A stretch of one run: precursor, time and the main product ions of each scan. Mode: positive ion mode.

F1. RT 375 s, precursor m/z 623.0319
Medium [5–20 %]: m/z 541.005, 478.985, 475.995, 457.979, 415.970, 413.979, 351.957, 331.952, 290.923, 289.945, 287.945, 269.939
Strong [20–50 %]: m/z 558.016, 477.988, 455.985, 393.969
Very strong [> 50 %]: m/z 623.033, 540.005

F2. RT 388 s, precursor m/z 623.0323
Medium [5–20 %]: m/z 541.009, 457.981, 413.977, 393.970, 351.963, 333.957, 331.952, 329.957, 289.940, 184.069, 165.091
Strong [20–50 %]: m/z 558.015, 477.988, 475.995, 455.988, 415.972
Very strong [> 50 %]: m/z 623.034, 540.007

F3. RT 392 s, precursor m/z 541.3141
Medium [5–20 %]: m/z 539.301, 538.252, 503.246, 413.266, 395.189, 200.026, 184.067, 173.126, 163.147, 162.998, 162.982, 161.134, 148.003, 145.103, 135.116
Strong [20–50 %]: m/z 541.316, 217.028
Very strong [> 50 %]: m/z 199.021

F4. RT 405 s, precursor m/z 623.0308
Medium [5–20 %]: m/z 541.005, 457.985, 415.975, 413.978, 373.968, 353.949, 351.959, 331.953, 311.945, 292.924, 289.941
Strong [20–50 %]: m/z 558.014, 477.990, 475.989, 455.990, 393.971
Very strong [> 50 %]: m/z 623.030, 540.004

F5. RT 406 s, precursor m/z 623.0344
Medium [5–20 %]: m/z 541.009, 457.981, 415.969, 413.977, 371.968, 353.959, 351.962, 331.952, 287.948, 274.930, 165.089
Strong [20–50 %]: m/z 558.020, 477.994, 475.995, 455.983, 393.972
Very strong [> 50 %]: m/z 623.030, 540.007

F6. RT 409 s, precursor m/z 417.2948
Medium [5–20 %]: m/z 310.282, 292.281, 251.063, 217.916, 199.147, 191.134, 184.083, 176.144, 157.111, 147.110, 145.107, 137.011, 129.076, 126.027, 109.108, 107.088, 95.073
Very strong [> 50 %]: m/z 417.295

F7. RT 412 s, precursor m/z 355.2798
Medium [5–20 %]: m/z 263.182, 201.133, 184.074, 163.107, 162.138, 158.963, 155.025, 152.052, 151.140, 147.077, 145.081, 133.098, 125.003, 119.087, 117.045, 109.094, 95.083
Very strong [> 50 %]: m/z 355.275

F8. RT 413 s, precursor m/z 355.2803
Weak [≤ 5 %]: m/z 273.234, 187.147, 171.123, 149.111, 135.078, 119.047
Medium [5–20 %]: m/z 266.270, 265.277, 264.270, 264.214, 173.077, 166.063, 109.097, 95.081
Very strong [> 50 %]: m/z 355.282

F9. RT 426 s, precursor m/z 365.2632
Medium [5–20 %]: m/z 363.228, 319.231, 213.167, 163.031, 161.131, 161.118, 149.130, 147.110, 123.113, 119.064, 107.073
Very strong [> 50 %]: m/z 365.261

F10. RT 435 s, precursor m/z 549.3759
Weak [≤ 5 %]: m/z 547.386, 339.229, 328.126, 217.177, 185.059, 184.073, 147.996, 142.925
Medium [5–20 %]: m/z 171.064
Very strong [> 50 %]: m/z 549.376

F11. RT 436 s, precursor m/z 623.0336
Medium [5–20 %]: m/z 559.016, 541.009, 457.989, 415.970, 413.972, 393.967, 373.959, 351.960, 331.962, 291.945, 289.943, 287.942
Strong [20–50 %]: m/z 558.018, 477.988, 475.996, 455.990
Very strong [> 50 %]: m/z 623.032, 540.005

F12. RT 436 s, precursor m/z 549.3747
Weak [≤ 5 %]: m/z 509.392, 487.290, 487.247, 393.193, 327.660, 262.064, 123.118, 108.084, 105.066
Medium [5–20 %]: m/z 547.364, 421.229, 221.036, 181.088, 142.935, 110.106
Very strong [> 50 %]: m/z 549.375

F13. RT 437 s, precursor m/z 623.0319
Medium [5–20 %]: m/z 559.017, 541.007, 539.916, 415.964, 413.981, 413.948, 393.968, 353.957, 351.957, 331.956, 290.926, 289.946
Strong [20–50 %]: m/z 558.019, 477.992, 475.990, 455.990
Very strong [> 50 %]: m/z 623.033, 540.009

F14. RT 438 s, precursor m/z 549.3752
Weak [≤ 5 %]: m/z 159.110
Medium [5–20 %]: m/z 547.310, 469.232, 373.303, 273.221, 231.107, 217.028, 199.026, 198.995, 184.062, 163.148, 133.104, 121.101
Very strong [> 50 %]: m/z 549.378

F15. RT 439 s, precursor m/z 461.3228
Weak [≤ 5 %]: m/z 307.106
Medium [5–20 %]: m/z 341.268, 265.266, 200.948, 194.009, 189.159, 171.061, 165.089, 165.046, 150.132, 149.131, 148.002, 140.989, 133.091, 126.019, 113.040, 107.064
Very strong [> 50 %]: m/z 461.320

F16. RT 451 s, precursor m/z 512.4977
Weak [≤ 5 %]: m/z 510.363, 337.251, 319.218, 208.060, 184.081, 161.125, 148.005, 109.098, 102.064
Medium [5–20 %]: m/z 284.210, 274.271, 228.230, 142.940
Strong [20–50 %]: m/z 512.499, 284.265, 257.265
Very strong [> 50 %]: m/z 283.261, 256.259

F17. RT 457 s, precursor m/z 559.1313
Weak [≤ 5 %]: m/z 485.371, 357.042, 313.285, 299.066, 225.033, 190.942, 184.074, 177.155, 161.128, 148.006
Very strong [> 50 %]: m/z 559.132

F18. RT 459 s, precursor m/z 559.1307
Weak [≤ 5 %]: m/z 557.338, 557.149, 489.286, 389.262, 358.072, 301.044, 299.061, 287.015, 245.067, 243.237, 226.051, 225.045, 224.067, 223.064, 201.163, 184.079, 142.935
Very strong [> 50 %]: m/z 559.131

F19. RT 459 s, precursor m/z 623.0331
Medium [5–20 %]: m/z 541.004, 475.925, 457.982, 413.975, 395.962, 353.957, 352.939, 351.957, 331.950, 217.030
Strong [20–50 %]: m/z 558.017, 477.991, 475.995, 455.984, 415.974, 393.970
Very strong [> 50 %]: m/z 623.030, 540.010

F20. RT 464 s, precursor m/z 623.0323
Medium [5–20 %]: m/z 541.009, 478.994, 457.990, 415.976, 413.976, 352.948, 351.958, 331.945, 289.935, 269.938, 217.032
Strong [20–50 %]: m/z 558.014, 477.989, 475.993, 455.981, 393.972
Very strong [> 50 %]: m/z 623.033, 540.005

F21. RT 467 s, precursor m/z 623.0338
Medium [5–20 %]: m/z 457.983, 455.988, 413.972, 393.970, 353.958, 349.961, 331.959, 291.944, 289.946, 217.030, 199.019
Strong [20–50 %]: m/z 558.016, 541.006, 477.987, 475.989, 415.973
Very strong [> 50 %]: m/z 623.031, 540.006

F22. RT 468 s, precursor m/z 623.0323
Medium [5–20 %]: m/z 540.998, 457.979, 353.958, 351.960, 292.918, 289.942, 269.932, 217.032
Strong [20–50 %]: m/z 558.009, 477.989, 475.995, 455.984, 415.966, 413.969, 393.972, 331.955
Very strong [> 50 %]: m/z 623.031, 540.006

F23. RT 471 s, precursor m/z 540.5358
Weak [≤ 5 %]: m/z 485.255, 230.238
Medium [5–20 %]: m/z 484.239, 413.265, 285.294, 274.276, 257.267, 255.216, 200.951, 174.956, 148.006, 147.986, 102.087
Strong [20–50 %]: m/z 312.298, 284.289, 283.263
Very strong [> 50 %]: m/z 311.296, 256.261

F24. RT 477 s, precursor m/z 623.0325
Medium [5–20 %]: m/z 541.014, 540.981, 477.953, 475.997, 415.973, 413.968, 393.969, 373.959, 349.959, 331.945, 329.950, 289.944, 287.951
Strong [20–50 %]: m/z 558.018, 477.988, 455.988
Very strong [> 50 %]: m/z 623.032, 540.004

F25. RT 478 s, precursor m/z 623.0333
Medium [5–20 %]: m/z 541.000, 457.980, 411.979, 353.960, 352.938, 351.958, 331.948, 289.951, 269.936
Strong [20–50 %]: m/z 558.021, 477.988, 475.993, 455.982, 415.971, 413.979, 393.974
Very strong [> 50 %]: m/z 623.033, 540.006

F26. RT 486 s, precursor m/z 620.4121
Medium [5–20 %]: m/z 617.440, 560.260, 541.001, 479.008, 457.993, 455.962, 415.976, 413.981, 393.971, 351.955, 331.951, 289.945, 274.931
Strong [20–50 %]: m/z 558.014, 477.991, 475.991, 455.992
Very strong [> 50 %]: m/z 540.007

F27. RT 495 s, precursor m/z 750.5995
Weak [≤ 5 %]: m/z 415.270, 360.322, 302.146, 189.014
Medium [5–20 %]: m/z 301.138, 184.073
Strong [20–50 %]: m/z 414.269
Very strong [> 50 %]: m/z 413.262

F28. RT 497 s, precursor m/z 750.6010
Weak [≤ 5 %]: m/z 415.244, 414.202, 226.946, 185.077
Medium [5–20 %]: m/z 301.137
Strong [20–50 %]: m/z 414.267, 184.072
Very strong [> 50 %]: m/z 413.263

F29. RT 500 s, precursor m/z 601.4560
Medium [5–20 %]: m/z 599.384, 558.329, 531.400, 281.178, 226.940, 192.910, 167.087, 158.947, 143.093, 142.005, 141.019, 135.004
Strong [20–50 %]: m/z 200.950
Very strong [> 50 %]: m/z 601.462

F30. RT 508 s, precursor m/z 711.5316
Medium [5–20 %]: m/z 709.478, 653.444, 652.426, 645.470, 530.456, 529.473, 437.280, 411.219, 404.861, 310.929, 216.926, 200.940, 184.039, 146.981, 128.953
Strong [20–50 %]: m/z 652.465, 528.471
Very strong [> 50 %]: m/z 184.073

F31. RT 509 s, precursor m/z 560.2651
Medium [5–20 %]: m/z 557.436, 432.861, 310.907, 229.075, 226.955, 221.918, 200.953, 158.964
Very strong [> 50 %]: m/z 560.261

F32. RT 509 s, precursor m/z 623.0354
Medium [5–20 %]: m/z 559.017, 541.014, 539.921, 457.980, 455.982, 415.965, 413.972, 373.960, 351.967, 331.954, 291.936, 289.943
Strong [20–50 %]: m/z 558.018, 477.995, 475.995, 393.965
Very strong [> 50 %]: m/z 623.032, 540.002

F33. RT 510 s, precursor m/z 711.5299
Medium [5–20 %]: m/z 709.536, 654.472, 654.435, 653.481, 530.497, 529.474, 378.915, 368.874, 226.952, 226.923, 200.955, 185.075, 158.965, 146.978, 135.004
Strong [20–50 %]: m/z 652.463, 528.468
Very strong [> 50 %]: m/z 184.071

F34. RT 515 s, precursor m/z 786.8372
Weak [≤ 5 %]: m/z 722.556, 446.873, 363.230, 334.239, 326.883, 175.149
Medium [5–20 %]: m/z 612.468, 612.405, 611.467, 378.908, 310.923, 244.983, 242.934, 226.945, 200.950, 185.070, 174.953
Very strong [> 50 %]: m/z 184.072

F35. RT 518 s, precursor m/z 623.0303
Medium [5–20 %]: m/z 620.485, 455.989, 415.969, 413.979, 351.972, 340.353, 289.944, 226.952, 216.919, 200.947, 158.967
Strong [20–50 %]: m/z 558.018, 477.990, 476.003, 393.970, 331.958
Very strong [> 50 %]: m/z 623.035, 540.009

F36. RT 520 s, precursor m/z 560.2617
Medium [5–20 %]: m/z 558.139, 310.928, 289.917, 200.948, 190.898, 158.965
Very strong [> 50 %]: m/z 560.268

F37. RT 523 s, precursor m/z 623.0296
Medium [5–20 %]: m/z 557.958, 541.004, 457.982, 455.990, 415.974, 413.958, 331.950, 290.918, 216.920
Strong [20–50 %]: m/z 558.012, 477.986, 475.989, 413.981, 393.969, 289.942, 226.952
Very strong [> 50 %]: m/z 623.037, 539.999

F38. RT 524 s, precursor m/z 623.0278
Medium [5–20 %]: m/z 621.423, 457.985, 415.975, 415.950, 352.936, 351.962, 331.942, 290.926, 289.945, 269.938, 226.941
Strong [20–50 %]: m/z 558.010, 477.987, 475.994, 455.986, 393.970
Very strong [> 50 %]: m/z 623.036, 540.007

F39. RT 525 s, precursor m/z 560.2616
Medium [5–20 %]: m/z 558.451, 558.245, 558.188, 517.345, 279.239, 261.134, 252.884, 221.926, 219.920, 218.920, 184.880, 158.967, 142.909
Very strong [> 50 %]: m/z 560.262

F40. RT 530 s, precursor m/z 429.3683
Medium [5–20 %]: m/z 429.370, 226.950, 219.139, 206.122, 201.124, 191.104, 189.132, 187.115, 179.102, 177.092, 175.111, 166.088, 163.109, 149.089, 95.087
Strong [20–50 %]: m/z 205.120, 158.963
Very strong [> 50 %]: m/z 165.090

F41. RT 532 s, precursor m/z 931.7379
Weak [≤ 5 %]: m/z 592.816, 487.349, 486.303, 481.316, 469.326, 404.916, 320.865, 270.979, 218.917
Medium [5–20 %]: m/z 472.904, 470.344, 469.374, 226.953, 216.924, 200.952, 184.077
Strong [20–50 %]: m/z 486.362
Very strong [> 50 %]: m/z 485.356

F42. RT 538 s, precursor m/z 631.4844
Medium [5–20 %]: m/z 561.240, 561.186, 560.255, 365.129, 349.238, 321.237, 319.209, 313.273, 308.108, 293.205, 291.193, 225.083, 216.930, 158.929, 105.075
Very strong [> 50 %]: m/z 631.481, 629.480, 226.948

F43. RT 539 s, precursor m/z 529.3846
Weak [≤ 5 %]: m/z 511.355, 496.391, 442.339, 442.309, 255.972, 190.924
Medium [5–20 %]: m/z 527.438, 513.410, 513.382, 467.345, 441.314, 336.922, 226.951, 226.916, 200.951
Strong [20–50 %]: m/z 158.962
Very strong [> 50 %]: m/z 529.384

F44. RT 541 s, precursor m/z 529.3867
Weak [≤ 5 %]: m/z 464.347, 265.070, 247.093, 217.071
Medium [5–20 %]: m/z 513.389, 442.341, 441.332, 265.103, 226.947, 221.072, 216.919, 191.175, 190.925, 184.886, 158.959, 134.999
Strong [20–50 %]: m/z 200.951
Very strong [> 50 %]: m/z 529.383

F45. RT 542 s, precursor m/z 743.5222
Medium [5–20 %]: m/z 741.317, 683.491, 677.457, 618.438, 587.409, 544.231, 521.333, 472.802, 404.910, 404.867, 268.943, 226.950, 216.929, 200.911, 158.964
Strong [20–50 %]: m/z 336.924
Very strong [> 50 %]: m/z 743.530, 200.950

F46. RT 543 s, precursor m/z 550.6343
Weak [≤ 5 %]: m/z 548.411, 547.358, 509.416, 507.363, 507.322, 299.340, 216.909, 200.953
Medium [5–20 %]: m/z 298.333, 296.318, 142.938
Very strong [> 50 %]: m/z 550.627

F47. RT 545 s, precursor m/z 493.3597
Medium [5–20 %]: m/z 491.334, 268.276, 249.131, 184.889, 174.948, 162.048, 158.964
Very strong [> 50 %]: m/z 493.365

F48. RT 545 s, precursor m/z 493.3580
Weak [≤ 5 %]: m/z 426.365, 403.322, 356.985, 187.028, 165.082
Medium [5–20 %]: m/z 491.367, 491.294, 490.288, 282.269, 264.254, 184.890, 137.065, 135.007
Very strong [> 50 %]: m/z 493.362

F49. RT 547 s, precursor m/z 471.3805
Weak [≤ 5 %]: m/z 469.336, 223.099, 207.092, 201.035, 175.032, 135.104, 104.970
Medium [5–20 %]: m/z 287.173, 200.950
Very strong [> 50 %]: m/z 471.382, 205.082

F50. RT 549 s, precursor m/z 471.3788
Weak [≤ 5 %]: m/z 207.086, 134.999, 134.019
Medium [5–20 %]: m/z 469.375, 425.350, 287.182, 206.080, 203.068, 184.895
Strong [20–50 %]: m/z 200.955
Very strong [> 50 %]: m/z 471.379, 205.084

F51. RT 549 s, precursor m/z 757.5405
Weak [≤ 5 %]: m/z 712.512, 653.501, 545.445, 453.363, 289.190, 281.128
Medium [5–20 %]: m/z 755.552, 755.461, 614.496, 420.887, 226.950, 216.919, 164.917, 162.046, 158.963
Very strong [> 50 %]: m/z 757.547

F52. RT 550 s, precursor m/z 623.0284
Medium [5–20 %]: m/z 560.265, 541.013, 476.004, 415.955, 413.968, 393.961, 393.924, 331.949, 287.948, 216.916, 200.951
Strong [20–50 %]: m/z 558.017, 477.988, 455.981, 226.949, 158.968
Very strong [> 50 %]: m/z 623.038, 540.006

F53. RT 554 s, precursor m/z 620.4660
Medium [5–20 %]: m/z 539.933, 475.998, 455.992, 452.362, 415.976, 351.969, 331.941
Strong [20–50 %]: m/z 606.451, 605.445, 558.016, 477.988, 393.958, 354.166, 190.080, 162.053
Very strong [> 50 %]: m/z 620.464, 540.004, 148.035

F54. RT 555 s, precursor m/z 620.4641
Medium [5–20 %]: m/z 606.438, 605.428, 558.013, 477.987, 475.986, 455.982, 452.362, 415.970, 354.158, 331.960, 192.096, 191.085, 146.057
Strong [20–50 %]: m/z 540.004, 190.084, 162.055, 148.037
Very strong [> 50 %]: m/z 620.466

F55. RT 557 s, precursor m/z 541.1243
Weak [≤ 5 %]: m/z 539.422, 539.273, 520.412, 311.292, 284.322, 284.282, 284.251, 283.242, 227.961, 134.015
Medium [5–20 %]: m/z 256.261, 135.000
Strong [20–50 %]: m/z 200.953
Very strong [> 50 %]: m/z 541.119

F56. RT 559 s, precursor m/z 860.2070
Weak [≤ 5 %]: m/z 857.010, 856.693, 856.025, 855.226, 404.923, 376.256, 367.210, 158.974
Medium [5–20 %]: m/z 858.616, 858.082, 857.600, 218.919, 200.949
Strong [20–50 %]: m/z 860.205, 856.197, 226.950
Very strong [> 50 %]: m/z 858.204, 857.201

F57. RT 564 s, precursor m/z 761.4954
Weak [≤ 5 %]: m/z 606.417, 605.401, 603.252
Medium [5–20 %]: m/z 759.501, 759.452, 757.577, 732.481, 732.431, 604.283, 560.256, 226.945, 216.924, 184.068
Strong [20–50 %]: m/z 759.570, 731.487, 604.401
Very strong [> 50 %]: m/z 761.496, 603.396

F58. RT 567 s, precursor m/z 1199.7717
Weak [≤ 5 %]: m/z 1197.819, 1197.759, 1197.600, 824.444, 786.332, 732.412, 634.882, 508.928, 362.922, 226.948, 200.949
Very strong [> 50 %]: m/z 1199.775

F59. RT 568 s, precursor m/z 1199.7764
Weak [≤ 5 %]: m/z 1197.778, 295.896, 147.082
Medium [5–20 %]: m/z 226.955
Very strong [> 50 %]: m/z 1199.778

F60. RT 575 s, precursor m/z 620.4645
Medium [5–20 %]: m/z 475.938, 455.986, 415.977, 352.903, 351.957, 291.934, 287.956, 191.085, 153.045
Strong [20–50 %]: m/z 558.015, 477.981, 475.991, 452.356, 393.975, 190.083
Very strong [> 50 %]: m/z 620.459, 540.006, 162.051

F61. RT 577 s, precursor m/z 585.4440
Weak [≤ 5 %]: m/z 579.975, 567.444, 531.391, 519.404, 458.355, 247.095, 244.979, 243.939, 243.851, 216.927, 200.952
Medium [5–20 %]: m/z 583.460, 530.385, 529.381, 511.385, 511.351, 226.955
Very strong [> 50 %]: m/z 585.447

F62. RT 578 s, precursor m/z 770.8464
Weak [≤ 5 %]: m/z 768.171, 767.537, 553.419, 530.275, 430.906, 430.869, 363.932, 200.946, 162.045, 135.003
Medium [5–20 %]: m/z 158.953
Strong [20–50 %]: m/z 362.924
Very strong [> 50 %]: m/z 226.950

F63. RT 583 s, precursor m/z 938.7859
Medium [5–20 %]: m/z 936.233, 935.172, 934.249, 624.845, 532.858, 530.860, 498.900, 472.898, 464.849, 430.917, 404.917, 362.921, 336.927, 336.883, 294.939, 270.976
Strong [20–50 %]: m/z 200.951
Very strong [> 50 %]: m/z 226.950

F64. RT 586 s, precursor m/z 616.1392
Medium [5–20 %]: m/z 613.462, 422.993, 421.991, 359.087, 358.077, 357.068, 303.058, 302.058, 301.057, 287.004, 285.012, 241.102, 240.090, 239.094, 158.964
Strong [20–50 %]: m/z 226.953, 216.925
Very strong [> 50 %]: m/z 616.139

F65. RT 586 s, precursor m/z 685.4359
Weak [≤ 5 %]: m/z 226.949
Very strong [> 50 %]: m/z 685.436

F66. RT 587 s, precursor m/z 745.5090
Weak [≤ 5 %]: m/z 742.508, 576.495
Medium [5–20 %]: m/z 743.570, 686.436, 685.430, 544.260, 362.938, 329.903, 270.983, 270.944, 268.940, 226.950, 218.912, 162.056, 158.960, 135.000
Strong [20–50 %]: m/z 336.923
Very strong [> 50 %]: m/z 200.952

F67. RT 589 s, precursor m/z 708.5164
Medium [5–20 %]: m/z 705.553, 664.427, 609.393, 607.259, 553.336, 552.231, 496.272, 496.234, 439.183, 301.032, 226.941, 200.957
Strong [20–50 %]: m/z 663.446, 608.389, 552.323
Very strong [> 50 %]: m/z 607.388, 551.323, 495.263

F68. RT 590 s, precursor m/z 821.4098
Weak [≤ 5 %]: m/z 726.459, 703.446, 688.429, 685.284, 685.241, 430.916, 352.906, 336.933, 158.160
Medium [5–20 %]: m/z 687.445, 687.388, 686.304, 226.952, 216.918, 162.101, 158.963
Strong [20–50 %]: m/z 686.438
Very strong [> 50 %]: m/z 685.436

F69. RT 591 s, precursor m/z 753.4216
Weak [≤ 5 %]: m/z 709.385, 686.294, 686.240, 685.159, 617.514, 495.269, 362.889, 216.923, 200.952, 111.118
Medium [5–20 %]: m/z 687.436, 686.353, 616.490, 615.486, 226.948, 158.969
Strong [20–50 %]: m/z 686.438
Very strong [> 50 %]: m/z 685.432

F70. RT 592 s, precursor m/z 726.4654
Medium [5–20 %]: m/z 687.441
Strong [20–50 %]: m/z 686.438
Very strong [> 50 %]: m/z 685.433

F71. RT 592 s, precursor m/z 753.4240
Weak [≤ 5 %]: m/z 608.382
Medium [5–20 %]: m/z 686.337, 685.306, 616.498, 615.485, 607.397, 551.321, 495.246, 276.935, 270.960, 226.957, 218.915, 216.921, 206.888, 184.079, 158.967
Strong [20–50 %]: m/z 686.429
Very strong [> 50 %]: m/z 685.435

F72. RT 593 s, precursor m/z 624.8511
Weak [≤ 5 %]: m/z 621.856
Medium [5–20 %]: m/z 623.030, 622.415, 558.016, 541.022, 540.001, 494.003, 477.997, 455.986, 360.185, 311.281, 218.921, 200.952, 158.958, 149.093
Strong [20–50 %]: m/z 226.949, 216.918
Very strong [> 50 %]: m/z 622.030

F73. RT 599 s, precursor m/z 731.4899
Weak [≤ 5 %]: m/z 134.999
Medium [5–20 %]: m/z 729.550, 728.464, 689.447, 688.455, 688.416, 687.318, 594.355, 551.345, 362.919, 349.193, 294.938, 216.917, 200.946, 158.966
Very strong [> 50 %]: m/z 687.436, 686.439, 226.950

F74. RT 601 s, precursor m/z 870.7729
Medium [5–20 %]: m/z 868.716, 867.722, 867.670, 430.903, 408.337, 404.917, 392.891, 336.929, 319.224, 294.912, 256.958, 227.959, 200.952, 200.896, 158.961, 135.004
Strong [20–50 %]: m/z 362.931
Very strong [> 50 %]: m/z 226.950

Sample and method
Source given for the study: animalia
Acquired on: maXis
Preparation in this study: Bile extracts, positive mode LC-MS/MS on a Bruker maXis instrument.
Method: positive mode LC-MS/MS, maXis
Material: bile
Data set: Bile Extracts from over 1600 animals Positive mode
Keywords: Bile Acids, Animals, Bile Salts
MassIVE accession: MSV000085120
